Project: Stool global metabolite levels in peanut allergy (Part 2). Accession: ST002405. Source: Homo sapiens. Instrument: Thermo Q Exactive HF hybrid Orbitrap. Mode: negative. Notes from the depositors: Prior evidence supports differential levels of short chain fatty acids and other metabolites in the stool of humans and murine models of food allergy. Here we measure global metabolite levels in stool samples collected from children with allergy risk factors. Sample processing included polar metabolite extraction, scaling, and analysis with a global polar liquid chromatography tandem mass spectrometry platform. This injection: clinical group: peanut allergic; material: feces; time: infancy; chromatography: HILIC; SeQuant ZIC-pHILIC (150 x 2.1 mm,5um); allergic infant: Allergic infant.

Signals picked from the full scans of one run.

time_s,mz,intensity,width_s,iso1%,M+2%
672,235.1699,6.6e4,11,-,-
672,416.1674,6.4e4,10,-,-
672,122.0342,5.9e4,11,-,-
672,253.0566,5.4e4,11,-,-
672,300.1199,5.2e4,9,-,-
672,180.0589,4.7e4,23,-,-
672,514.9545,4.3e4,8,-,-
674,170.0452,2.6e5,14,-,-
674,503.1627,1.1e5,13,-,-
674,103.0390,1.1e5,21,-,-
674,260.0778,8.3e4,20,-,-
674,295.0246,8.1e4,13,-,-
674,115.0392,7.3e4,14,-,-
674,208.0610,7.3e4,17,-,-
674,251.0519,7.0e4,9,-,-
674,357.0034,5.7e4,8,-,-
674,148.0431,5.5e4,23,-,-
674,288.0840,5.0e4,14,-,-
674,207.5797,4.9e4,8,-,-
674,221.0662,4.8e4,20,-,-
674,266.0884,4.8e4,11,-,-
674,268.1040,4.4e4,9,-,-
674,459.1232,4.2e4,12,-,-
676,71.0127,1.2e5,39,-,-
676,256.1025,1.1e5,14,-,-
676,264.0726,1.0e5,14,-,-
676,227.1147,8.4e4,18,-,-
676,91.0389,7.9e4,24,-,-
676,250.0933,4.8e4,19,-,-
677,121.0286,2.2e5,14,-,-
677,88.0240,2.1e5,8,-,-
677,88.0539,1.8e5,9,-,-
677,215.1146,1.8e5,14,-,-
677,278.0882,1.2e5,22,-,-
677,250.0386,6.9e4,11,-,-
677,189.0399,6.3e4,14,-,-
677,243.0171,6.3e4,22,-,-
677,103.9980,5.6e4,15,-,-
677,143.0705,4.9e4,8,-,-
677,288.0601,4.7e4,15,-,-
677,294.0830,4.3e4,12,-,-
679,236.0802,3.5e5,17,26,-
679,389.0723,1.8e5,14,24,-
679,119.0341,1.5e5,28,-,-
679,446.1416,1.4e5,12,28,-
679,199.1699,9.6e4,50,-,-
679,168.0272,7.6e4,9,-,-
679,330.1305,5.8e4,6,-,-
679,89.0385,5.4e4,28,-,-
679,93.0002,4.7e4,9,-,-
679,257.1253,4.7e4,9,-,-
679,171.5506,4.7e4,14,-,-
679,200.0560,4.4e4,9,-,-
680,220.0281,2.2e5,14,-,-
680,162.0484,1.2e5,14,-,-
680,589.2361,7.6e4,12,-,-
680,98.0237,6.6e4,24,-,-
680,159.0292,6.5e4,11,-,-
680,304.0708,6.4e4,11,-,-
680,194.0319,4.8e4,14,-,-
680,286.0603,4.5e4,14,-,-
681,133.0862,2.0e5,43,-,-
681,115.0755,2.0e5,32,-,-
681,231.0621,1.3e5,12,-,-
681,171.1384,1.1e5,38,-,-
681,176.5667,1.1e5,16,-,-
681,85.0285,9.5e4,20,-,-
681,355.0882,8.8e4,31,-,-
681,125.0056,7.0e4,6,-,-
681,235.1706,6.9e4,27,-,-
681,96.9751,5.4e4,9,-,-
681,79.9557,4.7e4,15,-,-
681,126.0552,4.5e4,14,-,-
683,123.9808,2.4e5,11,-,-
683,124.0309,2.2e5,13,-,-
683,111.0191,1.5e5,35,-,-
683,255.2330,1.5e5,75,-,-
683,311.0991,1.1e5,17,-,-
683,71.0127,1.0e5,14,-,-
683,313.0705,7.8e4,6,-,-
683,93.5234,6.9e4,8,-,-
683,288.1200,6.9e4,17,-,-
683,117.0182,6.2e4,8,-,-
683,96.9763,5.6e4,32,-,-
683,210.0381,4.5e4,6,-,-
685,188.1033,1.3e5,16,-,-
685,432.1258,1.3e5,11,-,-
685,401.1680,1.3e5,19,-,-
685,144.0659,8.7e4,15,-,-
685,271.0036,8.6e4,9,-,-
685,344.1096,7.2e4,25,-,-
685,325.0774,7.2e4,17,-,-
685,209.0450,7.0e4,14,-,-
685,227.1036,5.9e4,13,-,-
686,145.0499,2.0e5,14,-,-
686,163.9993,1.6e5,15,-,-
686,167.9965,1.4e5,17,-,-
686,96.9685,1.3e5,5,-,-
686,207.9893,1.2e5,19,-,-
686,244.1338,1.1e5,14,-,-
686,386.1571,7.6e4,17,-,-
686,371.1205,7.4e4,20,-,-
686,242.9247,7.0e4,10,-,-
686,233.1549,6.5e4,22,-,-
686,125.0059,6.2e4,10,-,-
686,79.9562,6.0e4,8,-,-
686,226.0356,5.0e4,11,-,-
686,155.0816,4.9e4,14,-,-
686,234.1692,4.6e4,17,-,-
688,242.0543,1.6e5,11,-,-
688,242.1655,1.3e5,14,-,-
688,243.9639,1.3e5,13,-,-
688,113.0235,7.8e4,8,-,-
688,281.0090,7.5e4,14,-,-
688,198.0641,7.5e4,7,-,-
688,283.0425,6.6e4,13,-,-
688,612.1459,6.6e4,10,-,-
688,231.0986,6.2e4,17,-,-
688,243.8927,6.0e4,7,-,-
688,115.0024,6.0e4,10,-,-
688,493.0919,5.9e4,7,-,-
688,242.2359,5.8e4,7,-,-
688,192.5742,5.5e4,14,-,-
688,225.0511,5.4e4,11,-,-
688,121.5282,5.0e4,11,-,-
688,112.0394,4.5e4,8,-,-
688,373.2088,4.4e4,11,-,-
690,121.0264,3.1e5,11,-,-
690,127.0504,2.5e5,11,-,-
690,123.9817,2.3e5,14,-,-
690,101.0598,1.7e5,17,-,-
690,390.0586,1.3e5,14,-,-
690,103.0391,8.3e4,14,-,-
690,151.0392,7.3e4,8,-,-
690,129.0548,7.2e4,21,-,-
690,265.0315,7.0e4,14,-,-
690,227.1291,6.7e4,14,-,-
691,262.0568,2.5e5,14,-,-
691,220.1784,1.6e5,73,-,-
691,509.1130,1.2e5,11,-,-
691,343.1249,9.3e4,24,-,-
691,132.0292,7.6e4,18,-,-
691,243.1993,6.2e4,16,-,-
691,248.0776,5.4e4,13,-,-
691,221.0665,4.6e4,10,-,-
693,145.0611,2.8e5,15,-,-
693,300.3485,1.5e5,17,-,-
693,261.0730,1.1e5,18,-,-
693,218.0667,1.0e5,31,-,-
693,175.0243,7.8e4,14,-,-
693,268.0857,7.6e4,16,-,-
693,242.0784,6.1e4,9,-,-
693,75.0439,5.8e4,14,-,-
693,126.0108,5.2e4,8,-,-
693,265.0824,5.1e4,15,-,-
694,354.0944,1.3e5,14,-,-
694,243.9961,1.0e5,20,-,-
694,324.0936,9.9e4,15,-,-
694,96.9686,9.4e4,39,-,-
694,339.0931,6.4e4,21,-,-
694,492.1831,5.1e4,14,-,-
694,218.0779,4.8e4,13,-,-
694,249.0609,4.6e4,22,-,-
696,103.0390,9.7e4,12,-,-
696,101.0234,9.5e4,19,-,-
696,89.0082,5.3e4,19,-,-
696,271.6092,4.8e4,9,-,-
696,125.0347,4.4e4,29,-,-
697,94.9628,7.4e4,25,-,-
697,485.1639,4.4e4,16,-,-
697,134.9604,4.3e4,8,-,-
698,76.9689,8.5e4,43,-,-
698,149.5374,5.2e4,25,-,-
698,71.0127,5.2e4,16,-,-
698,96.9751,4.8e4,11,-,-
698,246.0434,4.5e4,14,-,-
698,203.5903,4.5e4,11,-,-
698,512.1740,4.3e4,11,-,-
700,316.1146,9.8e4,22,-,-
701,314.0992,3.0e5,14,16,-
701,146.0762,2.0e5,7,-,-
701,200.0559,7.7e4,13,-,-
701,327.0929,6.3e4,13,-,-
701,452.1789,5.7e4,11,-,-
701,135.0444,4.8e4,11,-,-
703,143.1070,2.5e5,151,-,-
703,121.0287,1.4e5,26,-,-
703,95.9791,1.3e5,24,-,-
703,330.0941,1.3e5,22,17,-
703,115.0755,1.3e5,21,-,-
703,223.0455,7.0e4,17,-,-
703,119.0341,7.0e4,17,-,-
703,94.9963,6.9e4,34,-,-
703,225.0071,6.6e4,30,-,-
703,78.9579,4.6e4,11,-,-
703,164.5426,4.4e4,17,-,-
704,246.0980,1.5e5,12,-,-
704,242.1509,1.5e5,58,-,-
704,359.0617,1.1e5,15,-,-
704,240.0512,8.6e4,12,-,-
704,151.0393,7.4e4,40,-,-
704,96.9764,7.1e4,18,-,-
704,74.9897,6.0e4,16,-,-
704,129.0549,5.5e4,9,-,-
704,202.0029,4.7e4,12,-,-
704,267.0114,4.3e4,9,-,-
704,649.2589,4.2e4,17,-,-
705,110.9843,3.6e5,11,-,-
705,188.0670,2.6e5,16,-,-
705,256.0575,1.3e5,14,-,-
705,315.0809,1.0e5,9,-,-
705,90.0266,7.1e4,42,-,-
705,224.0672,5.9e4,6,-,-
705,262.1043,5.4e4,17,-,-
705,147.0422,5.2e4,11,-,-
705,290.0703,5.2e4,11,-,-
705,274.0567,5.1e4,18,-,-
707,146.0125,2.6e5,15,-,-
707,173.9973,2.2e5,8,18,-
707,162.0401,1.9e5,17,-,-
707,186.0253,7.7e4,14,-,-
709,101.0598,1.8e5,24,-,-
709,166.0536,1.2e5,18,-,-
709,191.0554,9.3e4,26,-,-
709,233.1040,6.8e4,37,-,-
709,406.1098,6.4e4,9,-,-
709,293.0991,6.2e4,14,-,-
709,75.0076,5.8e4,16,-,-
709,94.0211,4.6e4,11,-,-
709,174.5863,4.5e4,15,-,-
710,349.0887,1.3e5,15,-,-
710,280.1036,9.0e4,22,-,-
710,196.0221,8.5e4,11,-,-
710,115.0265,7.0e4,11,-,-
710,115.0390,6.8e4,11,-,-
710,247.0934,5.8e4,13,-,-
710,348.1410,5.8e4,17,-,-
710,119.0341,5.7e4,9,-,-
710,390.1150,5.1e4,11,-,-
710,160.0457,4.8e4,18,-,-
710,173.4965,4.8e4,15,-,-
710,89.0084,4.4e4,13,-,-
710,516.1570,4.4e4,11,-,-
712,175.0375,1.3e5,14,-,-
712,418.1104,1.2e5,12,11,-
712,102.0367,1.1e5,12,-,-
712,101.0234,7.8e4,17,-,-
712,131.0075,7.0e4,12,-,-
712,224.0677,7.0e4,8,-,-
712,91.0391,5.1e4,22,-,-
712,159.0645,4.8e4,7,-,-
714,95.9792,8.5e4,18,-,-
714,121.5284,7.4e4,13,-,-
714,114.0182,6.8e4,5,-,-
714,80.0106,6.6e4,47,-,-
714,158.0452,5.4e4,9,-,-
714,185.0561,5.0e4,9,-,-
714,134.9601,4.8e4,16,-,-
715,181.0137,1.2e5,18,-,-
715,115.0026,1.2e5,13,-,-
715,121.5280,1.0e5,12,-,-
715,98.0238,6.3e4,26,-,-
715,312.1085,5.1e4,16,-,-
715,92.0205,4.8e4,30,-,-
715,374.1566,4.7e4,14,-,-
717,187.0243,2.7e5,13,6,-
717,204.0508,1.7e5,23,-,-
717,203.0669,8.5e4,13,-,-
717,143.0342,7.3e4,16,-,-
717,160.0605,6.1e4,7,-,-
717,485.1513,6.0e4,32,-,-
717,329.0599,5.5e4,7,-,-
717,189.0399,4.6e4,8,-,-
717,112.0395,4.5e4,12,-,-
717,398.0815,4.4e4,8,-,-
717,86.5155,4.2e4,11,-,-
718,376.0995,2.1e5,10,23,-
718,103.0390,1.1e5,15,-,-
718,216.0509,1.1e5,41,-,-
718,111.0190,1.1e5,20,-,-
718,305.9235,1.1e5,12,-,-
718,303.0832,1.0e5,23,-,-
718,113.0235,8.4e4,26,-,-
718,159.0404,7.6e4,12,-,-
718,91.0388,7.0e4,32,-,-
718,202.0717,6.0e4,11,-,-
718,131.0062,5.8e4,15,-,-
718,89.0385,5.2e4,30,-,-
718,260.0886,4.9e4,8,-,-
718,283.1047,4.5e4,10,-,-
719,147.0612,2.4e5,8,-,-
719,146.9959,1.5e5,9,-,-
719,172.0098,1.4e5,11,-,-
719,273.0727,1.3e5,27,-,-
719,216.0120,1.3e5,15,-,-
719,115.0392,1.3e5,17,-,-
719,87.0076,1.2e5,18,-,-
719,114.0188,1.1e5,22,-,-
719,102.0359,1.0e5,19,-,-
719,101.0233,8.8e4,35,-,-
719,259.0570,8.2e4,14,-,-
719,199.1699,7.5e4,34,-,-
719,132.3901,5.7e4,13,-,-
719,133.0260,5.5e4,13,-,-
719,165.0402,5.0e4,20,-,-
719,135.0443,4.9e4,10,-,-
719,75.0438,4.6e4,11,-,-
719,89.0426,4.3e4,27,-,-
719,274.9723,4.2e4,18,-,-
721,287.0496,3.1e5,13,-,-
721,202.0352,2.6e5,16,-,-
721,159.0655,1.2e5,11,-,-
721,405.1515,1.1e5,13,16,-
721,133.0266,7.6e4,12,-,-
721,274.1043,7.3e4,13,-,-
721,160.0610,6.9e4,6,-,-
721,187.9870,6.6e4,10,-,-
721,304.1151,6.5e4,21,-,-
721,266.0881,6.3e4,31,-,-
721,131.6699,5.8e4,12,-,-
721,119.0337,5.1e4,12,-,-
721,300.1199,4.8e4,9,-,-
722,218.0124,3.0e5,13,4,-
722,300.0834,2.0e5,15,-,-
722,110.9845,9.6e4,7,-,-
722,158.0453,7.4e4,12,-,-
722,426.1621,6.8e4,11,42,-
722,111.0078,5.5e4,15,-,-
724,146.9971,2.4e5,11,-,-
724,143.1070,1.8e5,37,-,-
724,261.0726,1.3e5,13,-,-
724,115.0029,1.3e5,11,-,-
724,297.0979,9.1e4,12,-,-
724,166.0138,7.2e4,15,-,-
724,308.0985,6.1e4,19,-,-
724,253.0562,5.5e4,13,-,-
724,129.0549,4.7e4,13,-,-
724,264.9797,4.6e4,8,-,-
724,236.0772,4.6e4,13,-,-
725,341.1086,2.3e5,97,-,-
725,115.0756,1.3e5,26,-,-
725,474.1461,1.3e5,16,19,-
725,161.0814,1.2e5,8,-,-
725,126.0164,1.2e5,17,-,-
725,245.0776,9.3e4,20,-,-
725,233.0776,8.6e4,8,-,-
725,104.0533,7.6e4,7,-,-
725,149.5374,7.1e4,14,-,-
725,853.3309,5.6e4,16,-,-
725,215.0670,5.6e4,12,-,-
725,201.0510,5.5e4,15,-,-
725,258.1094,5.5e4,12,-,-
725,307.0780,5.4e4,12,-,-
725,103.9979,5.3e4,9,-,-
725,187.9876,5.0e4,5,-,-
725,636.1998,4.8e4,16,-,-
725,194.0042,4.5e4,11,-,-
725,122.0238,4.3e4,15,-,-
726,142.0503,1.6e5,13,-,-
726,111.0191,1.0e5,14,-,-
726,128.0346,9.7e4,28,-,-
726,224.0232,7.5e4,12,-,-
726,228.1714,4.9e4,20,-,-
726,248.0776,4.9e4,11,-,-
727,246.0616,2.0e5,16,-,-
727,101.0598,1.5e5,20,-,-
727,117.0548,1.2e5,10,-,-
727,108.0414,8.2e4,12,-,-
727,96.9688,8.1e4,38,-,-
727,234.0616,8.1e4,17,-,-
727,111.0080,7.7e4,12,-,-
727,96.9765,7.3e4,12,-,-
727,158.9936,6.7e4,13,-,-
727,194.0123,6.6e4,12,-,-
727,144.0141,5.6e4,11,-,-
727,148.0609,5.4e4,16,-,-
727,452.1784,5.4e4,13,-,-
727,113.0234,4.5e4,19,-,-
729,248.0231,1.1e5,17,-,-
729,144.0146,7.7e4,13,-,-
729,94.9630,6.4e4,34,-,-
729,190.0715,4.7e4,10,-,-
730,129.0185,6.9e4,9,-,-
730,144.0273,6.2e4,13,-,-
730,193.0537,5.8e4,12,-,-
730,129.0549,4.9e4,11,-,-
730,159.9921,4.7e4,12,-,-
731,161.0821,1.3e5,12,-,-
731,189.0511,1.1e5,13,-,-
731,262.0567,1.0e5,16,-,-
731,104.0536,9.3e4,13,-,-
731,108.0417,7.2e4,9,-,-
731,188.0171,5.4e4,13,-,-
731,320.1097,4.4e4,16,-,-
733,387.1155,1.4e5,13,17,-
733,416.1306,1.4e5,12,18,-
733,94.9963,4.5e4,25,-,-
734,116.9947,1.8e5,6,-,-
734,166.0537,1.1e5,58,-,-
734,132.0658,8.2e4,14,-,-
